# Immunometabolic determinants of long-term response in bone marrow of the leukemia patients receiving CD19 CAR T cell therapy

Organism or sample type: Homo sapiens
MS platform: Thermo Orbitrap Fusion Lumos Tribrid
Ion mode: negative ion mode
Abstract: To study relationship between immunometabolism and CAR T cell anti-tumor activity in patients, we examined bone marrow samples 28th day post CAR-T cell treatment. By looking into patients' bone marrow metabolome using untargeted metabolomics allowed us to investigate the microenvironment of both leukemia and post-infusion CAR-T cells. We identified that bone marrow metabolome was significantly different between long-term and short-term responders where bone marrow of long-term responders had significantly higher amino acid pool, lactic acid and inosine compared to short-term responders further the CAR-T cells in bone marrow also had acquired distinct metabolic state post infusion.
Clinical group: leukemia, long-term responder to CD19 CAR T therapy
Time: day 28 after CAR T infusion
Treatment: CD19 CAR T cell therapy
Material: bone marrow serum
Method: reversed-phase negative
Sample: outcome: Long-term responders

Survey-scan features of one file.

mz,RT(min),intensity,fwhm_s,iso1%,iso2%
224.9973,11.73,2.6e5,11,-,-
503.0342,11.73,2.4e5,5,-,-
659.0359,11.74,2.9e5,5,-,-
545.4212,11.76,5.6e5,3,-,-
285.0164,11.76,2.8e5,22,-,-
425.3641,11.77,8.6e5,5,-,-
639.0291,11.77,2.8e5,6,-,-
596.4960,11.79,2.7e5,4,-,-
504.9932,11.79,2.7e5,7,-,-
158.9875,11.79,2.6e5,6,-,-
593.0060,11.79,2.2e5,4,-,-
573.4525,11.80,1.1e6,9,36,-
615.4610,11.80,9.1e5,19,38,-
597.0557,11.80,2.5e5,4,-,-
451.3797,11.81,3.7e5,3,-,-
547.0586,11.81,3.1e5,6,-,-
243.0063,11.81,2.7e5,13,-,-
515.4106,11.82,4.1e5,2,-,-
132.9908,11.82,2.5e5,10,-,-
521.0436,11.82,2.4e5,8,-,-
280.9844,11.83,7.9e5,86,-,-
344.9794,11.83,5.8e5,67,-,-
581.0446,11.83,2.9e5,6,-,-
591.0282,11.83,2.9e5,3,-,-
575.0538,11.83,2.8e5,6,-,-
537.0383,11.83,2.6e5,5,-,-
539.4318,11.84,7.5e5,6,-,-
117.9191,11.85,2.0e5,8,-,-
467.3744,11.87,6.3e5,3,-,-
438.9838,11.87,2.4e5,6,-,-
521.4211,11.88,8.7e5,16,-,-
517.3879,11.88,8.3e5,5,-,-
649.0318,11.88,2.3e5,4,-,-
651.0272,11.91,4.0e5,23,-,-
266.8885,11.91,2.9e5,6,-,-
599.0154,11.91,2.8e5,20,-,-
371.0141,11.92,1.2e6,106,-,-
567.4629,11.92,1.0e6,4,-,-
363.0067,11.92,1.0e6,129,-,-
336.9920,11.92,1.0e6,138,-,-
376.9856,11.92,9.2e5,110,-,-
312.9916,11.92,7.0e5,128,-,-
292.9849,11.92,6.5e5,113,-,-
290.9878,11.92,6.1e5,136,-,-
282.9812,11.92,5.7e5,128,-,-
356.9792,11.92,4.3e5,65,-,-
579.0089,11.92,4.2e5,5,-,-
621.0382,11.92,4.1e5,10,-,-
421.0295,11.92,3.9e5,52,-,-
164.9969,11.92,3.7e5,31,-,-
224.9963,11.92,3.7e5,28,-,-
547.0586,11.92,3.7e5,15,-,-
641.0455,11.92,3.7e5,8,-,-
390.9836,11.92,3.6e5,10,-,-
587.0363,11.92,3.5e5,5,-,-
523.0403,11.92,3.5e5,7,-,-
525.0373,11.92,3.5e5,34,-,-
541.0507,11.92,3.5e5,8,-,-
605.0055,11.92,3.4e5,12,-,-
583.0208,11.92,3.3e5,5,-,-
536.9996,11.92,3.3e5,25,-,-
395.0329,11.92,3.3e5,12,-,-
709.0321,11.92,3.2e5,6,-,-
521.0436,11.92,3.1e5,4,-,-
423.0268,11.92,3.1e5,46,-,-
503.0343,11.92,3.0e5,4,-,-
322.9941,11.93,1.0e6,137,-,-
304.9850,11.93,6.0e5,111,-,-
474.2862,11.93,5.8e5,11,-,-
236.9959,11.93,4.7e5,14,-,-
659.0359,11.93,3.9e5,15,-,-
575.0535,11.93,3.4e5,8,-,-
191.0136,11.93,3.3e5,52,-,-
375.0262,11.93,3.3e5,21,-,-
531.0468,11.93,3.0e5,9,-,-
504.9932,11.93,2.9e5,7,-,-
591.0485,11.94,2.9e5,7,-,-
530.9899,11.94,2.5e5,8,-,-
451.3795,11.97,4.6e5,6,-,-
523.4366,11.97,4.4e5,3,-,-
253.0102,11.97,2.7e5,20,-,-
200.8589,11.97,2.4e5,16,-,-
424.0111,11.97,2.2e5,3,-,-
477.3950,11.98,3.2e5,4,-,-
397.3687,11.99,9.6e5,4,-,-
503.4105,11.99,5.4e5,13,-,-
679.0212,11.99,4.0e5,20,-,-
277.0100,11.99,2.6e5,12,-,-
671.0355,12.00,2.7e5,13,-,-
562.9958,12.04,2.6e5,3,-,-
504.9932,12.06,2.7e5,8,-,-
462.9842,12.06,2.2e5,5,-,-
224.9985,12.06,2.2e5,5,-,-
553.0320,12.06,2.2e5,4,-,-
529.4262,12.07,3.5e5,3,-,-
438.9838,12.07,2.9e5,5,-,-
641.0454,12.07,2.5e5,5,-,-
424.0114,12.08,2.5e5,4,-,-
449.0433,12.10,2.5e5,6,-,-
435.9580,12.11,1.1e6,8,-,-
625.0135,12.11,2.9e5,4,-,-
401.0418,12.11,2.4e5,4,-,-
493.3899,12.12,7.0e5,3,-,-
178.2961,12.12,5.0e5,5,-,-
591.0487,12.12,3.2e5,10,-,-
102.9320,12.12,2.1e5,4,-,-
555.4419,12.13,4.8e5,8,-,-
286.9761,12.14,2.9e5,16,-,-
575.0538,12.14,2.5e5,9,-,-
322.9772,12.15,3.5e5,19,-,-
253.0103,12.16,2.7e5,11,-,-
521.4211,12.17,4.8e5,5,-,-
258.9814,12.17,4.4e5,83,-,-
693.0369,12.17,3.2e5,5,-,-
215.0924,12.17,3.2e5,20,-,-
683.0326,12.17,3.1e5,8,-,-
449.0434,12.17,2.9e5,8,-,-
285.0164,12.17,2.8e5,6,-,-
677.0262,12.17,2.7e5,7,-,-
637.0339,12.17,2.5e5,6,-,-
424.0113,12.17,2.4e5,9,-,-
132.9907,12.18,3.0e5,20,-,-
216.9896,12.18,2.7e5,5,-,-
665.0431,12.18,2.6e5,8,-,-
484.0119,12.18,2.2e5,5,-,-
649.0321,12.19,2.9e5,13,-,-
474.9839,12.20,2.7e5,5,-,-
571.0412,12.21,3.9e5,32,-,-
188.9979,12.22,4.4e5,77,-,-
529.4265,12.23,3.8e5,5,-,-
549.4526,12.23,3.7e5,24,-,-
433.0485,12.23,2.6e5,7,-,-
675.0465,12.25,2.6e5,5,-,-
553.0319,12.27,2.7e5,4,-,-
375.0262,12.27,2.5e5,4,-,-
464.9807,12.27,2.4e5,11,-,-
495.4057,12.28,6.0e5,4,-,-
176.9979,12.29,1.1e6,112,-,-
298.9942,12.29,8.5e5,128,-,-
310.8386,12.29,4.4e5,13,-,-
711.0266,12.29,2.8e5,4,-,-
158.9875,12.29,2.8e5,31,-,-
285.0163,12.29,2.8e5,5,-,-
488.0239,12.29,2.5e5,4,-,-
411.3848,12.31,1.1e6,4,30,-
308.9789,12.32,2.1e5,5,-,-
277.1443,12.33,1.0e6,8,-,-
342.9830,12.33,9.2e5,18,-,-
583.0209,12.33,3.3e5,8,-,-
555.4418,12.33,3.3e5,8,-,-
312.8364,12.33,3.1e5,12,-,-
128.9285,12.33,2.9e5,16,-,-
495.4418,12.34,3.1e5,4,-,-
631.0411,12.34,2.6e5,5,-,-
493.0495,12.35,2.6e5,9,-,-
831.5949,12.36,3.2e5,11,-,-
575.4681,12.36,1.1e6,23,42,-
573.0380,12.36,3.0e5,8,-,-
441.0362,12.36,2.8e5,25,-,-
253.0103,12.36,2.7e5,5,-,-
577.4834,12.37,8.5e5,6,45,-
591.3908,12.37,6.7e5,6,-,-
649.0323,12.37,3.5e5,8,-,-
545.0436,12.37,2.4e5,4,-,-
456.0177,12.37,2.4e5,9,-,-
521.0437,12.38,2.5e5,6,-,-
637.0117,12.39,3.3e5,7,-,-
465.3045,12.39,3.1e5,5,-,-
523.0402,12.40,3.7e5,40,-,-
687.0311,12.40,3.3e5,9,-,-
597.5030,12.40,2.6e5,4,-,-
637.0334,12.42,3.0e5,5,-,-
599.0154,12.42,2.8e5,5,-,-
605.4067,12.43,3.9e5,4,-,-
575.0354,12.43,2.7e5,12,-,-
286.9760,12.44,8.4e5,7,-,-
310.9773,12.44,5.1e5,8,-,-
625.0501,12.44,3.3e5,10,-,-
334.9772,12.46,2.7e5,9,-,-
631.0413,12.46,2.7e5,5,-,-
464.9808,12.47,2.8e5,5,-,-
579.4991,12.49,3.2e5,11,-,-
208.9843,12.50,3.7e5,43,-,-
131.0350,12.50,2.9e5,21,-,-
102.9320,12.50,2.9e5,7,-,-
384.9927,12.51,1.1e6,110,-,-
372.9741,12.51,4.1e5,8,-,-
621.0387,12.51,3.8e5,15,-,-
320.9790,12.53,3.6e5,60,-,-
573.0382,12.54,2.6e5,3,-,-
665.0429,12.56,3.6e5,7,-,-
581.5261,12.57,4.7e5,8,-,-
579.4397,12.58,9.5e5,3,-,-
190.9936,12.58,4.8e5,134,-,-
413.0051,12.59,1.2e6,136,-,-
461.0060,12.59,1.2e6,129,-,-
395.0136,12.59,1.1e6,132,-,-
517.0308,12.59,1.0e6,38,-,-
479.0150,12.59,1.0e6,53,-,-
276.9914,12.59,9.7e5,112,-,-
